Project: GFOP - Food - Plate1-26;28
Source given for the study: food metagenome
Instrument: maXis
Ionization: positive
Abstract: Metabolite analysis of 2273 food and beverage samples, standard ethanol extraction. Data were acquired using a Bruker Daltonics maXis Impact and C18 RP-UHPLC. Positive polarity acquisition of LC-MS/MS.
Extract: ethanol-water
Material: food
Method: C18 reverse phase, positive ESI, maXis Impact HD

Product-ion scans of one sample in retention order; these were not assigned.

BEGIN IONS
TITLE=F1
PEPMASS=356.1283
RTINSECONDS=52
127.0327 36
128.0391 18
139.0323 33
140.0389 6
141.0485 36
156.0584 15
158.0755 21
184.0312 10
185.0366 6
198.0677 4
200.0855 5
202.0251 4
202.0651 100
203.0679 7
244.0746 91
245.0796 13
356.1284 12
END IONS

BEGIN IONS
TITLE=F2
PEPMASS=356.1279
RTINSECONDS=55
127.0325 29
128.0389 15
129.0452 4
139.0308 25
140.0362 7
141.0484 34
156.0600 13
158.0753 18
167.0252 5
184.0299 15
185.0390 11
198.0714 9
202.0649 100
203.0647 10
244.0747 99
245.0806 10
246.0751 6
END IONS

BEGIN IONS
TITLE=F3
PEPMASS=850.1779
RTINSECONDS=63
116.0710 21
229.1550 100
230.1587 14
END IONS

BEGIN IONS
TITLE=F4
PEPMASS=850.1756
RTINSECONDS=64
116.0708 22
229.1554 100
230.1584 14
END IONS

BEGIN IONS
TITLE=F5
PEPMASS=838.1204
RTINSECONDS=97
144.0819 11
217.0970 23
622.0293 100
623.0331 12
END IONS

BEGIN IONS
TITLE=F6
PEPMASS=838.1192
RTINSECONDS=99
144.0810 18
217.0975 20
218.0997 5
622.0297 100
623.0295 17
END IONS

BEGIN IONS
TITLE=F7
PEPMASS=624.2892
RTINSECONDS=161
477.9895 4
540.0056 11
622.0293 100
END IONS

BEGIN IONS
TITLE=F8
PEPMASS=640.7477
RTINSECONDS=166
70.0667 13
86.0979 10
157.0952 10
183.1489 9
185.0916 6
189.0872 5
520.1850 7
570.1968 5
575.2007 8
584.2069 100
584.7089 42
585.2078 29
585.7064 9
602.0171 5
626.7556 5
631.7437 5
632.7551 5
640.7468 65
END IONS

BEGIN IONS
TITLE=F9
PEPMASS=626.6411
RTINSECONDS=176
394.9762 4
477.9956 4
541.0073 10
542.0066 5
623.0320 100
624.0323 67
625.0413 4
END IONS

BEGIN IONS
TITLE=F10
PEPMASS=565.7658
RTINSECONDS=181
104.0527 10
171.0742 4
189.0881 100
190.0882 10
457.7306 4
END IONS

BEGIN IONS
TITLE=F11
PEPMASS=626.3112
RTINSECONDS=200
541.0092 11
559.0191 5
622.0263 5
623.0320 100
624.0337 25
END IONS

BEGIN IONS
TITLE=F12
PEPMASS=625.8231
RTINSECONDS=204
540.0080 11
541.0078 8
558.0149 5
622.0288 54
623.0308 100
624.0329 17
END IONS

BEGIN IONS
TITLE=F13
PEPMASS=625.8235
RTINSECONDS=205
477.9887 4
540.0061 10
541.0096 7
622.0295 54
623.0316 100
624.0320 17
END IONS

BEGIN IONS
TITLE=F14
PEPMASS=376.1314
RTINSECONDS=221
112.0217 5
120.0825 5
127.0329 5
187.0392 4
201.0700 4
205.0400 10
207.1106 6
228.0788 12
291.1178 4
376.1329 100
END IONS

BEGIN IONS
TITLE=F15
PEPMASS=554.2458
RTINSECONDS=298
148.0023 6
484.2448 4
520.2833 5
536.2373 9
537.2435 4
554.2460 100
END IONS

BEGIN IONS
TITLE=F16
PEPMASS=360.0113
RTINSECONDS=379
85.0289 100
86.0318 6
144.1032 20
197.1903 13
299.2207 27
300.2230 7
358.2950 63
END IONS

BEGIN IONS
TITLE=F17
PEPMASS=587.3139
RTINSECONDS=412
86.0981 5
104.1074 56
146.9815 14
184.0731 10
367.1961 14
368.2021 4
385.2747 10
503.1870 9
531.2482 100
532.2509 19
550.3297 13
551.3307 5
557.7753 5
587.3120 9
END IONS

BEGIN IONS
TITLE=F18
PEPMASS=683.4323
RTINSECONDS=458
622.0324 4
683.4352 100
END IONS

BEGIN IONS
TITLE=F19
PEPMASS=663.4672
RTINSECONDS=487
622.0326 3
663.4669 100
END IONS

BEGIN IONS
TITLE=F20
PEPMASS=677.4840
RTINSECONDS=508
677.4824 100
END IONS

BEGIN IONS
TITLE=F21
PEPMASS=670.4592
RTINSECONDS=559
575.5064 5
667.4086 6
668.4075 7
670.4564 100
END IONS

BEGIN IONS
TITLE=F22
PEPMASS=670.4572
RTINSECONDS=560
575.4999 5
667.4062 13
670.4566 100
END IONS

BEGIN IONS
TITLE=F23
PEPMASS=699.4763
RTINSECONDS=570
105.9282 5
184.0733 8
575.5056 12
577.5230 11
578.5213 5
601.5158 6
699.4766 100
END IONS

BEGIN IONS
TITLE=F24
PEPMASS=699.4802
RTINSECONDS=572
573.4969 5
575.5090 10
577.5242 7
601.5164 4
699.4798 100
END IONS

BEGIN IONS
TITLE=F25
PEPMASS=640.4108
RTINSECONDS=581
617.4033 7
618.4017 5
640.4105 100
END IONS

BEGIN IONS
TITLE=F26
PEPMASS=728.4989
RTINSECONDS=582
117.0945 4
149.0006 7
577.5191 5
599.5096 13
601.5151 10
602.5112 4
603.5377 19
621.4113 4
725.5085 10
728.4980 100
END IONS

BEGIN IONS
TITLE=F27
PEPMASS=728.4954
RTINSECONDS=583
148.9944 4
273.1880 2
339.2942 3
389.2480 2
577.5217 3
599.5058 5
600.5145 3
601.5225 4
602.5341 2
603.5331 11
604.5378 3
725.4882 2
725.5291 3
728.4980 100
END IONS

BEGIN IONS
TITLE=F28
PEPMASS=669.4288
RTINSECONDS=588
284.8115 5
622.0219 4
646.4310 5
667.3984 12
669.4283 100
END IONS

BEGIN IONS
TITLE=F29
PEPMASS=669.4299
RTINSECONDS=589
87.0456 4
646.4271 10
646.9347 5
667.4008 14
669.4327 100
END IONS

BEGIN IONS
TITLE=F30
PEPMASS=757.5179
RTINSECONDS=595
184.0725 13
284.8215 2
629.5266 3
755.4528 6
757.5176 100
END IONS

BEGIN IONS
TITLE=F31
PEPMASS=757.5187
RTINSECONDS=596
184.0740 6
629.5479 2
662.6076 1
755.4609 3
757.5190 100
END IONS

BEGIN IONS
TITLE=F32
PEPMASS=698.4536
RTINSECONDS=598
148.9995 4
239.2375 3
337.2759 4
573.4799 5
575.5038 10
576.5079 6
577.5153 5
597.4895 4
601.5200 5
675.4499 7
675.9495 6
698.4496 100
END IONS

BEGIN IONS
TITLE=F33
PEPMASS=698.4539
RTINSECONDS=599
121.1025 4
183.0460 3
573.4890 8
574.4843 3
575.5021 9
576.5047 5
577.5183 4
598.4827 3
599.5033 5
601.5130 5
603.5476 4
675.4515 4
675.9479 8
676.4577 3
698.4537 100
END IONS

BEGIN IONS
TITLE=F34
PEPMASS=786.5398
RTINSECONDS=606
184.0735 13
244.1653 2
284.8174 2
621.4119 2
663.6159 2
786.5408 100
END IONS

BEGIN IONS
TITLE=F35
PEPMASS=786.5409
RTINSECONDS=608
184.0748 7
389.2558 2
447.2944 2
563.3739 1
603.5356 1
621.4254 1
662.6149 3
679.4518 1
737.4946 1
786.5413 100
END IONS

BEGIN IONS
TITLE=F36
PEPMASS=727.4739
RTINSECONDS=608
121.0997 3
148.9981 14
183.0422 5
247.2457 3
263.2436 4
319.2729 3
417.2543 3
599.5018 26
600.5086 8
601.5195 13
603.5345 9
604.5389 5
704.4664 5
704.9814 4
705.9742 3
725.4599 4
725.5080 8
727.4715 100
END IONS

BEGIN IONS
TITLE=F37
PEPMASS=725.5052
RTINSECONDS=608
83.0839 9
148.9975 78
337.2649 9
475.2908 11
575.4971 9
597.4861 22
599.5034 100
600.5056 23
601.5258 44
602.5162 12
603.5325 44
704.4721 15
704.9843 9
723.4971 41
725.5007 29
END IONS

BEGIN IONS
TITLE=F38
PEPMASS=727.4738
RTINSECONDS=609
95.0892 3
148.9975 11
239.2398 3
261.2274 2
337.2760 3
577.5132 3
599.5067 14
600.5069 12
601.5209 13
602.5215 8
603.5375 14
604.5396 5
704.4748 4
704.9680 3
705.4722 3
724.5136 3
725.5149 10
727.4731 100
END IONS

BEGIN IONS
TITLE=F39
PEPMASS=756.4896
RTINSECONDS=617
87.0446 3
184.0753 4
200.1217 3
533.3314 4
629.5220 4
733.4824 3
733.9957 3
756.4927 100
END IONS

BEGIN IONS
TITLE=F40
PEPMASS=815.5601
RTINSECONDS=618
425.3960 3
505.3452 3
687.6292 14
688.6312 7
815.5601 100
END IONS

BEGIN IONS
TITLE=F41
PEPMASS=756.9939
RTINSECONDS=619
184.0692 2
417.2517 3
475.2917 3
629.5219 2
733.4939 6
733.9854 6
734.4949 4
755.4619 7
756.9937 100
END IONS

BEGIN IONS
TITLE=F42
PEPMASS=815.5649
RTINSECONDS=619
117.0891 3
175.1349 2
183.0423 2
184.0727 1
331.2110 1
337.1130 3
389.2569 2
505.3375 2
563.3813 1
621.4211 2
679.4611 2
686.6247 3
687.6301 9
688.6325 3
694.6720 2
815.5620 100
END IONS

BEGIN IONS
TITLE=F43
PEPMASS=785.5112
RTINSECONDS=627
87.0441 2
184.0755 10
284.8170 2
417.2507 2
601.5253 3
659.5900 2
762.5125 4
763.0288 3
785.5147 100
END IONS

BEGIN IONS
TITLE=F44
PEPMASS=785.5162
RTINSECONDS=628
87.0481 2
184.0743 6
200.1175 2
475.2888 3
533.3344 2
591.3655 2
599.5198 2
601.5274 2
661.6169 2
762.5110 2
763.0061 2
785.5146 100
END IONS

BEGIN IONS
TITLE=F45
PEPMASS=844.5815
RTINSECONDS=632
117.0909 2
148.9992 2
175.1272 2
291.2168 1
389.2567 1
447.2902 1
505.3361 2
563.3743 1
564.3869 1
621.4196 1
679.4715 1
844.5813 100
END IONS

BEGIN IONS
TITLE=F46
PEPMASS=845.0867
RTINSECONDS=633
148.9981 1
389.2529 2
447.2911 3
505.3374 2
563.3701 2
621.4179 2
680.4681 1
737.5023 1
843.4278 1
843.5668 9
845.0848 100
END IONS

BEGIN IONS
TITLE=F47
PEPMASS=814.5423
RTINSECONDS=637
365.1050 2
425.3939 2
591.3716 3
649.4187 2
685.6289 4
686.6179 3
687.6331 10
688.6312 4
791.5374 2
792.0322 2
814.5357 100
END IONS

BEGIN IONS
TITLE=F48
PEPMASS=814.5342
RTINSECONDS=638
200.1181 2
319.2124 1
417.2524 1
425.4043 2
533.3292 2
573.4919 2
591.3705 2
649.4105 3
685.6123 3
686.6155 2
687.6268 10
688.6451 4
707.4576 2
814.5352 100
END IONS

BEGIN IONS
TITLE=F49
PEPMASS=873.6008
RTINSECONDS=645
117.0919 2
157.1027 3
175.1317 2
190.9035 2
447.2803 1
505.3297 2
563.3691 2
621.4261 2
737.5110 1
873.6040 100
END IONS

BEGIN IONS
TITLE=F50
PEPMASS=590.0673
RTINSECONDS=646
310.3150 7
559.0299 5
587.5498 12
588.5520 5
590.0676 100
END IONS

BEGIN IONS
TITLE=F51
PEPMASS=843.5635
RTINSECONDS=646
203.1297 2
270.9044 2
365.1074 3
475.2867 2
841.5931 3
841.9063 2
843.5565 100
END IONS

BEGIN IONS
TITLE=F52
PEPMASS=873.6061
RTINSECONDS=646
99.0816 1
117.0910 2
175.1333 2
186.1214 2
389.2507 2
447.2885 2
505.3336 2
563.3687 2
679.4519 2
687.6323 1
737.5109 2
873.6024 100
END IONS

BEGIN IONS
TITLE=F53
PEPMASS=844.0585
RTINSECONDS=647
190.9018 2
200.1219 2
359.2031 2
365.1053 2
417.2456 2
475.2842 2
533.3322 3
534.3393 2
591.3705 2
592.3722 2
707.4734 2
721.6122 2
821.0458 3
842.0826 2
844.0572 100
END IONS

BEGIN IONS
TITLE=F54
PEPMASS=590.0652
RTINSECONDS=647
309.3328 8
310.3108 14
559.0132 5
587.5697 8
590.0656 100
END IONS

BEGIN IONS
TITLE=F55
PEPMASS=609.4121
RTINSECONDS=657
297.2953 4
310.3133 9
311.3164 4
327.3468 4
438.2920 6
563.5523 5
607.5405 5
609.4122 100
END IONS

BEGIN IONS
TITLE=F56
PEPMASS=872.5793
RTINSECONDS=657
87.0452 3
175.1371 1
359.2085 2
417.2404 2
533.3287 2
534.3330 2
591.3702 2
649.4179 1
707.4510 3
850.5798 1
870.4091 1
872.5774 100
END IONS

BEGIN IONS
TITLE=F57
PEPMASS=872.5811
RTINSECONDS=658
87.0444 2
200.1236 4
365.1107 2
417.2462 3
475.2912 5
533.3312 2
534.3401 1
591.3859 1
649.4031 4
707.4561 2
765.5051 3
823.5389 2
849.5836 2
850.5717 2
870.1046 2
872.5773 100
END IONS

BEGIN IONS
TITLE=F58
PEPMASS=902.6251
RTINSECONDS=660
117.0912 3
175.1301 2
186.1250 2
331.2096 2
563.3832 2
621.4150 2
679.4581 2
737.5044 2
795.5453 2
902.6219 100
END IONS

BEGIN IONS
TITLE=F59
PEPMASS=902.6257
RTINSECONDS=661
157.1060 2
186.1231 2
563.3690 2
621.4111 2
737.5084 3
902.6234 100
END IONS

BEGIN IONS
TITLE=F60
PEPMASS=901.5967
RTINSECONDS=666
87.0443 3
229.1454 2
319.2189 2
475.2852 3
533.3295 3
591.3709 3
649.4076 3
707.4542 4
765.5002 1
823.5386 2
899.1243 2
899.6207 2
901.5998 100
END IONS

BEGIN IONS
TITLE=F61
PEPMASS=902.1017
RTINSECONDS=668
87.0446 2
157.1202 2
171.0966 1
206.1402 1
417.2467 1
475.2864 2
476.3037 1
533.3242 2
591.3760 2
592.3767 1
649.4171 2
650.4069 1
707.4532 3
823.5353 2
878.6072 1
881.5932 2
899.6327 2
902.1007 100
END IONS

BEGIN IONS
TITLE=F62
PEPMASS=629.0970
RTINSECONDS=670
585.5346 4
629.0938 100
END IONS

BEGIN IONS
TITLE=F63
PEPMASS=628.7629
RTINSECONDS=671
628.0988 3
628.4179 6
628.7603 90
628.8535 3
629.0965 100
END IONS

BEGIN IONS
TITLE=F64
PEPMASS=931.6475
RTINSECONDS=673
99.0813 2
117.0940 2
233.1747 2
679.4653 3
680.4628 3
738.5005 2
795.5430 3
931.6444 100
END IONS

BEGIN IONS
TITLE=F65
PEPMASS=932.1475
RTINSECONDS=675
621.4141 2
679.4805 3
767.4622 3
930.4092 3
930.6175 61
932.1452 100
END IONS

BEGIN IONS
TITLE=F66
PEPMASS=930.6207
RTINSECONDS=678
417.2411 2
475.2759 2
505.3386 2
533.3232 2
649.4125 2
707.4521 2
737.5128 3
763.4724 2
765.4955 2
823.5400 2
844.0585 2
881.5915 2
907.6006 2
928.1503 3
930.6223 100
END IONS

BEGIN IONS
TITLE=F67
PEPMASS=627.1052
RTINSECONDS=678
542.0064 10
623.0379 6
623.3735 7
624.0330 100
624.3829 17
625.0345 12
625.3920 5
END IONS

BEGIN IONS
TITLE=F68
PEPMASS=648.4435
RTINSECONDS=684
389.2539 2
438.3061 2
648.4403 100
END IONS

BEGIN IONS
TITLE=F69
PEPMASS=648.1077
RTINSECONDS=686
157.1037 2
389.2466 2
409.2763 2
409.7650 2
438.2909 2
438.8004 2
447.2938 2
621.4214 2
632.0972 2
632.7590 2
648.1071 100
END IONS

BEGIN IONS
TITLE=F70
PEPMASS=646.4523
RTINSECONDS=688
175.1295 61
380.2450 88
380.7520 100
389.2505 94
438.2865 63
467.3108 75
475.2869 63
496.3346 85
505.3416 57
621.4260 61
END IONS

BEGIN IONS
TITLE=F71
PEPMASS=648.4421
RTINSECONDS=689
371.2418 1
438.2799 1
447.2963 2
467.3079 1
632.4347 2
648.4409 100
END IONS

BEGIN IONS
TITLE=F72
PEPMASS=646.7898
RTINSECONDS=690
351.2321 60
389.2532 48
438.2888 49
467.3094 69
505.3339 48
621.4199 100
632.0964 49
632.4205 99
END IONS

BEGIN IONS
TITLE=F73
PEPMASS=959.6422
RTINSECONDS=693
417.2439 2
533.3334 3
534.3448 2
765.4923 2
936.6379 2
957.1713 2
957.6526 3
959.6399 100
END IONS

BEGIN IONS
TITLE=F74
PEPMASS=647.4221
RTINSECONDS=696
389.2479 11
632.4322 10
632.7571 11
647.4229 100
END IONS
